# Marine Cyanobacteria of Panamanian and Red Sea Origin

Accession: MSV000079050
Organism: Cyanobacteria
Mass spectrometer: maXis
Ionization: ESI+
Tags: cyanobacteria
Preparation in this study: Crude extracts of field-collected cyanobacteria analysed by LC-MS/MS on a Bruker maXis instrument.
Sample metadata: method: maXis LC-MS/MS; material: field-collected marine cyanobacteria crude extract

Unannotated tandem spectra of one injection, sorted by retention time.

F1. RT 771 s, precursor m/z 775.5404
{"mz_values": [95.0912,146.1145,269.1816,295.8192,381.1666,550.5764,551.2821,552.2903,555.7962,663.4118,664.3883,664.4185,665.4243,715.5524,762.5690,772.5997,773.3747,773.4304,773.5831,773.7460,773.8069,775.5356], "intensity_values": [7,15,4,6,7,6,5,4,6,29,7,7,6,4,4,6,8,10,13,8,4,100]}

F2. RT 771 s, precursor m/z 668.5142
{"mz_values": [111.0273,122.0950,163.0797,251.0936,253.0732,269.0645,285.1391,285.1950,297.1685,384.3823,613.3462,652.5296,664.5165,665.4498,665.5248,665.5604,665.6741,666.3737,666.5029,666.5726,666.6570,668.5094], "intensity_values": [5,6,5,7,8,5,6,5,5,5,5,5,5,13,9,7,8,7,6,5,7,100]}

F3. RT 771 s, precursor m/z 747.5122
{"mz_values": [161.0968,177.0893,205.0868,223.0979,233.0807,251.0923,252.0951,253.1002,269.1026,317.1733,463.2296,575.3551,576.3600,632.4155,635.3783,636.3838,687.4794,688.4871,743.5273,744.5393,745.5396,747.5032], "intensity_values": [3,3,24,7,11,77,14,3,11,4,7,18,5,3,10,4,19,7,3,14,8,100]}

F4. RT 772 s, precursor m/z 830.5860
{"mz_values": [242.1533,270.1492,277.1053,288.1582,290.1771,295.1171,306.1693,316.1546,334.1666,335.1751,352.1761,598.4070,658.4283,659.4327,710.5295,718.4440,719.4698,720.4699,770.5562,771.5577,828.5602,830.5757], "intensity_values": [3,4,5,5,3,4,6,4,12,3,4,3,7,3,3,3,6,3,13,7,13,100]}

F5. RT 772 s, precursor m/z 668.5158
{"mz_values": [122.0961,146.1164,205.0868,209.1070,269.1038,270.1042,340.3607,430.0863,627.3401,646.6160,647.6150,664.6682,665.4360,665.4913,666.3757,666.4694,666.5515,666.6207], "intensity_values": [27,100,25,36,50,31,28,27,24,32,53,35,51,37,30,53,39,28]}

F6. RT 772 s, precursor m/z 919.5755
{"mz_values": [309.0976,311.1161,321.1318,351.1134,363.1280,476.2447,477.2625,491.2486,535.2659,536.2437,563.2601,564.2540,578.2885,605.2549,622.2784,623.2925,651.2762,883.5494,901.5267,915.6196,916.6099,917.6312], "intensity_values": [14,31,14,14,13,12,16,13,16,11,21,14,21,12,21,16,12,14,12,16,83,100]}

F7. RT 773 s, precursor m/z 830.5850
{"mz_values": [242.1553,259.0981,260.1661,277.1079,278.1104,288.1600,295.1166,306.1692,316.1550,334.1662,335.1688,352.1760,658.4318,659.4351,718.4490,719.4658,720.4713,768.5372,770.5540,771.5566,828.5595,830.5751], "intensity_values": [5,5,7,19,5,9,9,9,8,24,6,6,10,5,6,16,9,6,21,12,19,100]}

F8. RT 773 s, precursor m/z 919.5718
{"mz_values": [309.0964,311.1167,333.0952,351.1032,352.1078,379.1747,477.2677,478.2598,506.2644,518.2264,520.2658,536.2612,537.2400,563.2665,564.2660,578.2981,579.2874,622.2800,915.6228,916.6195,917.6271,919.5610], "intensity_values": [6,8,6,7,7,6,6,8,7,7,7,6,6,10,7,7,10,10,9,23,31,100]}

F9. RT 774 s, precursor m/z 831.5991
{"mz_values": [108.0822,249.1168,259.0961,260.1648,277.1085,278.1129,288.1618,295.1199,296.1231,316.1549,334.1666,335.1680,486.2871,607.3428,658.4243,719.4675,720.4764,770.5540,771.5565,828.5592,829.5670,831.5933], "intensity_values": [4,4,7,5,17,4,8,18,7,4,17,5,3,9,4,16,6,17,6,13,12,100]}

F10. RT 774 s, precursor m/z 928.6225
{"mz_values": [298.1790,305.1039,308.1642,323.1140,326.1746,344.1853,345.1949,372.1810,373.1753,390.1909,391.1948,756.4699,808.5679,814.5402,816.4851,868.5933,869.6096,870.6176,871.6194,925.6614,926.6623,928.6137], "intensity_values": [5,3,4,6,6,8,3,8,4,11,6,3,4,3,3,9,6,4,3,3,10,100]}

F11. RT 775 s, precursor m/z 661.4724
{"mz_values": [109.0990,123.0842,146.1177,159.1268,160.1269,191.1122,262.2524,269.1064,274.2494,294.1285,308.1475,472.3593,489.3157,549.3455,550.3472,642.6195,643.6160,658.4938,658.6000,659.0737,659.4998,661.4637], "intensity_values": [5,6,10,7,7,6,6,15,8,6,7,6,7,10,8,11,8,11,8,5,16,100]}

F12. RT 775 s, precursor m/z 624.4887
{"mz_values": [122.0990,129.9983,146.1170,151.0464,165.0513,168.0776,207.0619,212.0645,213.0773,229.1988,233.0842,253.0638,264.2704,282.2800,413.3996,455.3382,503.4204,605.6093,621.5319,622.4826,622.6364,624.4812], "intensity_values": [5,3,4,3,5,3,4,4,4,3,4,4,4,3,3,3,4,4,3,3,5,100]}

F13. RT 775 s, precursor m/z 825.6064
{"mz_values": [277.1067,279.0901,288.1555,304.1584,316.1602,334.1669,352.1744,389.2096,391.2901,477.3178,486.3609,487.3628,574.4153,598.4110,658.4343,679.4716,719.4635,748.5761,765.5783,822.5760,823.5429,825.5966], "intensity_values": [12,14,16,16,18,40,16,29,13,44,30,26,15,13,19,17,17,12,13,24,16,100]}

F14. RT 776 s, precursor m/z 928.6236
{"mz_values": [298.1841,305.1056,308.1620,323.1125,326.1746,344.1861,345.1865,372.1819,373.1836,390.1937,391.1979,408.1999,696.4490,756.4634,809.5748,868.5913,869.6174,870.6142,871.6322,925.6326,926.6655,928.6147], "intensity_values": [3,5,3,8,6,5,4,11,3,10,5,3,5,3,4,13,4,4,4,3,12,100]}

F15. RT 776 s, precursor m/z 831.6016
{"mz_values": [108.0834,231.1046,242.1618,267.0847,277.1088,288.1640,295.1195,334.1627,352.1782,486.2843,607.3429,608.3455,658.4350,719.4704,720.4755,721.4833,770.5388,771.5540,828.5652,829.5766,829.5917,831.5942], "intensity_values": [4,5,4,5,20,6,11,7,5,4,5,4,6,12,9,4,4,6,10,15,16,100]}

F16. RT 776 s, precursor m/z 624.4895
{"mz_values": [118.1220,122.0975,145.1046,163.0739,165.0583,189.0231,195.1142,211.0619,233.2000,255.1218,286.2120,311.3011,323.1894,340.3603,384.2021,453.3203,604.5139,621.4647,621.5208,622.4699,622.5080,624.4814], "intensity_values": [6,8,5,5,5,5,5,21,6,5,5,5,5,11,5,9,5,5,6,9,5,100]}

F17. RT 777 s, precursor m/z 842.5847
{"mz_values": [122.0984,146.1177,217.1007,272.1656,282.1473,318.1729,319.1782,328.1571,329.1572,346.1685,351.1053,364.1777,670.4379,671.4313,722.5349,723.5396,730.4506,782.5529,783.5650,839.6137,840.5189,842.5764], "intensity_values": [6,5,5,4,6,10,7,7,4,20,5,16,7,9,6,5,4,13,9,6,5,100]}

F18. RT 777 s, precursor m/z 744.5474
{"mz_values": [187.0751,205.0864,223.0960,233.0828,234.0872,251.0916,252.0947,269.1030,308.1508,460.2673,463.2332,515.3356,572.3931,575.3554,632.4167,635.3760,684.5180,685.5215,687.4808,688.4852,742.5257,744.5401], "intensity_values": [5,9,7,8,5,35,4,26,11,6,6,7,14,7,7,4,12,4,10,4,14,100]}

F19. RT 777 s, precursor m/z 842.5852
{"mz_values": [118.1220,254.1570,273.1471,282.1485,300.1615,318.1721,328.1580,346.1640,347.1700,364.1789,365.1744,610.4091,670.4338,671.4551,722.5347,730.4502,782.5505,783.5534,784.5611,840.6127,840.8474,842.5772], "intensity_values": [3,5,5,7,10,9,6,27,4,9,3,3,12,5,2,3,13,5,5,3,2,100]}

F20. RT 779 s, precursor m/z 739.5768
{"mz_values": [174.1320,205.0889,223.0945,244.1354,247.1173,251.0926,262.1447,269.1040,290.1421,308.1501,381.2294,520.2861,570.3786,572.3916,575.4333,631.3852,632.4175,684.5176,736.5064,737.4849,737.5869,737.6638], "intensity_values": [35,40,31,41,29,65,33,44,28,80,35,50,35,43,100,28,63,65,39,44,34,41]}

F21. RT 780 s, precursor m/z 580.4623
{"mz_values": [122.1001,146.1169,154.0946,179.0733,207.1449,237.1484,295.1857,310.3456,511.3916,541.4456,542.4532,543.4602,577.4422,578.4498,578.5975,578.6529,580.4550], "intensity_values": [4,7,4,6,4,6,8,3,5,3,4,6,32,24,7,5,100]}

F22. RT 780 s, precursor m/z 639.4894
{"mz_values": [121.0677,133.0662,146.1207,151.0744,179.0710,197.0803,198.0809,207.0676,225.0759,226.0782,245.1915,282.1449,355.2126,366.3318,399.2145,467.3365,468.3492,469.3413,532.4625,636.3875,637.4863,637.6533], "intensity_values": [7,8,9,27,16,17,7,16,100,11,6,10,20,7,8,47,14,6,7,7,9,11]}

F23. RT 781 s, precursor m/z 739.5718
{"mz_values": [146.1193,205.0891,225.0743,244.1357,251.0916,262.1443,290.1422,308.1482,381.2253,420.2659,460.2609,474.1885,550.4091,570.3685,572.3930,575.4276,632.4066,665.4843,682.5064,684.5205,698.4504,737.5015], "intensity_values": [31,28,28,43,56,36,45,69,35,29,53,27,56,27,44,100,48,28,28,56,34,35]}

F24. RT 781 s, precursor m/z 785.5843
{"mz_values": [77.9682,146.1189,149.1086,150.1287,164.1177,311.3000,370.0686,375.9509,388.0791,390.0703,500.1992,502.2134,560.2151,562.2156,612.3318,682.4727,782.5569,782.6524,783.5741,783.7513,783.8554,785.5762], "intensity_values": [7,31,6,6,7,7,6,7,6,6,8,6,8,5,5,7,8,5,5,8,11,100]}

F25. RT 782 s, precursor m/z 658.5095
{"mz_values": [161.0595,179.0707,189.0554,197.0809,207.0659,225.0761,226.0785,355.2087,377.1935,434.2499,437.2146,467.3356,489.3177,490.3218,544.3627,546.3764,549.3397,550.3393,601.4453,602.4465,656.4850,658.5004], "intensity_values": [14,22,9,9,33,100,9,7,18,5,16,11,36,8,6,9,40,9,34,12,21,41]}

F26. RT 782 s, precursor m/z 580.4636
{"mz_values": [133.0654,146.1126,189.0552,207.0650,225.0748,225.1056,243.0851,355.2106,484.4466,509.4445,539.4285,541.4357,552.3362,577.3348,577.4427,577.4949,578.4165,578.4486,578.4935,578.5529,578.6603,580.4557], "intensity_values": [4,6,4,5,13,4,11,7,4,5,4,5,4,6,10,4,7,8,4,6,11,100]}

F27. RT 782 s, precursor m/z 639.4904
{"mz_values": [105.0710,133.0648,134.0644,147.1168,151.0755,161.0605,179.0723,189.0574,190.0528,197.0820,207.0664,208.0660,225.0758,226.0808,243.0866,264.1258,355.2099,357.2162,467.3356,468.3393,637.4456,637.6474], "intensity_values": [8,12,9,11,19,15,18,12,8,16,44,9,100,25,36,10,35,7,30,10,8,9]}

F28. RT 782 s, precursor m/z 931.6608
{"mz_values": [259.1004,260.1003,277.1032,281.1429,305.1010,323.1130,324.1149,344.1861,362.1612,367.1839,390.1946,756.4667,808.5591,869.6161,870.6180,871.6213,872.6301,927.6703,928.6154,928.6821,929.6347,931.6471], "intensity_values": [9,7,7,7,8,24,8,10,10,8,10,7,8,12,14,18,11,7,27,30,48,100]}

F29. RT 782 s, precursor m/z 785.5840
{"mz_values": [100.1110,146.1166,147.1212,150.1301,175.0346,277.1707,388.0716,500.2059,768.5964,781.4522,781.5666,782.5148,782.6604,783.0240,783.5193,783.5781,785.5761], "intensity_values": [9,100,19,11,6,5,8,6,5,5,8,7,4,6,10,5,58]}

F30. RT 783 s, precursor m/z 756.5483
{"mz_values": [118.1209,122.0967,228.1391,246.1507,256.1317,274.1439,275.1399,292.1547,302.1366,317.1719,320.1476,321.1538,472.2677,532.2880,584.3910,585.3918,586.4061,644.4149,645.4142,696.5159,697.5167,756.5377], "intensity_values": [3,6,4,3,5,6,2,5,9,4,29,5,5,3,12,4,3,10,6,13,6,100]}
